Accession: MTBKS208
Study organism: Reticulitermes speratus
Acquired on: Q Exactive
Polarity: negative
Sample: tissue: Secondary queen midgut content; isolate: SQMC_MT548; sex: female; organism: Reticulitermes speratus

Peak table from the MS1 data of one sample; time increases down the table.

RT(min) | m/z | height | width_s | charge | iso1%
5.27 | 346.924 | 1.6e4 | 49 | - | -
5.27 | 458.861 | 1.5e4 | 18 | - | -
5.27 | 389.908 | 1.4e4 | 9 | - | -
5.27 | 294.915 | 1.3e4 | 12 | - | -
5.27 | 313.238 | 1.3e4 | 55 | - | -
5.30 | 445.832 | 1.7e4 | 31 | - | -
5.30 | 321.921 | 1.3e4 | 49 | - | -
5.32 | 296.997 | 2.4e4 | 42 | - | -
5.32 | 260.983 | 2.0e4 | 24 | - | -
5.32 | 488.878 | 1.6e4 | 24 | - | -
5.35 | 313.871 | 1.8e4 | 21 | - | -
5.35 | 336.879 | 1.8e4 | 49 | - | -
5.35 | 391.031 | 1.7e4 | 31 | - | -
5.35 | 444.910 | 1.6e4 | 22 | - | -
5.35 | 421.841 | 1.5e4 | 53 | - | -
5.35 | 391.871 | 1.4e4 | 38 | - | -
5.38 | 494.820 | 2.4e4 | 21 | - | -
5.38 | 307.890 | 1.7e4 | 54 | - | -
5.38 | 426.908 | 1.4e4 | 40 | - | -
5.38 | 383.880 | 1.3e4 | 22 | - | -
5.41 | 231.871 | 1.5e4 | 21 | - | -
5.41 | 274.961 | 1.3e4 | 42 | - | -
5.44 | 444.887 | 2.2e4 | 14 | - | -
5.44 | 462.879 | 1.9e4 | 56 | - | -
5.44 | 703.260 | 1.5e4 | 12 | - | -
5.44 | 386.881 | 1.5e4 | 43 | - | -
5.44 | 321.872 | 1.3e4 | 26 | - | -
5.44 | 334.915 | 1.3e4 | 25 | - | -
5.44 | 451.843 | 1.3e4 | 14 | - | -
5.47 | 326.830 | 3.8e4 | 7 | - | -
5.47 | 396.837 | 3.7e4 | 9 | - | -
5.47 | 492.820 | 3.6e4 | 12 | - | -
5.47 | 540.820 | 3.4e4 | 13 | - | -
5.47 | 386.841 | 3.4e4 | 9 | - | -
5.47 | 484.788 | 3.0e4 | 11 | - | -
5.47 | 450.844 | 2.5e4 | 37 | - | -
5.47 | 276.907 | 2.4e4 | 12 | - | -
5.47 | 417.854 | 2.3e4 | 30 | - | -
5.47 | 518.831 | 2.3e4 | 53 | - | -
5.47 | 468.816 | 2.2e4 | 23 | - | -
5.47 | 523.773 | 2.0e4 | 15 | - | -
5.47 | 342.825 | 1.9e4 | 40 | - | -
5.47 | 318.906 | 1.8e4 | 100 | - | -
5.47 | 573.788 | 1.7e4 | 38 | - | -
5.47 | 533.806 | 1.7e4 | 28 | - | -
5.47 | 294.954 | 1.6e4 | 34 | - | -
5.47 | 542.820 | 1.3e4 | 12 | - | -
5.47 | 412.881 | 1.3e4 | 35 | - | -
5.50 | 280.967 | 2.3e4 | 51 | - | -
5.50 | 295.915 | 1.7e4 | 75 | - | -
5.50 | 295.949 | 1.4e4 | 22 | - | -
5.53 | 524.848 | 2.5e4 | 18 | - | -
5.53 | 465.819 | 1.9e4 | 16 | - | -
5.53 | 472.904 | 1.4e4 | 24 | - | -
5.53 | 379.935 | 1.4e4 | 53 | - | -
5.53 | 464.822 | 1.3e4 | 7 | - | -
5.56 | 469.780 | 1.8e4 | 37 | - | -
5.56 | 306.076 | 1.6e4 | 26 | - | -
5.59 | 453.821 | 2.2e4 | 58 | - | -
5.59 | 348.890 | 1.6e4 | 44 | - | -
5.59 | 537.818 | 1.6e4 | 29 | - | -
5.59 | 391.873 | 1.3e4 | 23 | - | -
5.62 | 315.892 | 1.7e4 | 23 | - | -
5.62 | 439.814 | 1.5e4 | 19 | - | -
5.65 | 521.844 | 2.1e4 | 26 | - | -
5.65 | 284.950 | 1.9e4 | 9 | - | -
5.65 | 517.832 | 1.6e4 | 30 | - | -
5.65 | 381.859 | 1.5e4 | 35 | - | -
5.65 | 412.865 | 1.3e4 | 21 | - | -
5.69 | 440.888 | 2.6e4 | 53 | - | -
5.69 | 397.853 | 1.8e4 | 104 | - | -
5.69 | 317.965 | 1.5e4 | 55 | - | -
5.69 | 402.926 | 1.5e4 | 22 | - | -
5.72 | 379.866 | 1.5e4 | 10 | - | -
5.74 | 318.893 | 1.7e4 | 21 | - | -
5.74 | 536.804 | 1.6e4 | 19 | - | -
5.74 | 391.031 | 1.4e4 | 17 | - | -
5.74 | 300.912 | 1.3e4 | 24 | - | -
5.77 | 488.807 | 2.4e4 | 9 | - | -
5.77 | 380.865 | 2.3e4 | 17 | - | -
5.77 | 511.817 | 2.2e4 | 24 | - | -
5.77 | 359.973 | 1.9e4 | 34 | - | -
5.77 | 380.900 | 1.7e4 | 74 | - | -
5.77 | 268.874 | 1.6e4 | 32 | - | -
5.79 | 404.847 | 4.0e4 | 7 | - | -
5.79 | 492.820 | 3.9e4 | 8 | - | -
5.79 | 437.813 | 3.7e4 | 7 | - | -
5.79 | 334.880 | 2.9e4 | 11 | - | -
5.79 | 342.824 | 2.3e4 | 17 | - | -
5.79 | 317.880 | 1.9e4 | 45 | - | -
5.79 | 485.839 | 1.9e4 | 17 | - | -
5.79 | 459.805 | 1.8e4 | 11 | - | -
5.79 | 462.803 | 1.6e4 | 19 | - | -
5.79 | 254.939 | 1.6e4 | 42 | - | -
5.79 | 414.911 | 1.4e4 | 39 | - | -
5.82 | 329.866 | 2.9e4 | 67 | - | -
5.82 | 469.137 | 2.0e4 | 66 | - | -
5.82 | 520.776 | 1.6e4 | 7 | - | -
5.82 | 280.983 | 1.4e4 | 9 | - | -
5.84 | 280.926 | 3.8e4 | 37 | - | -
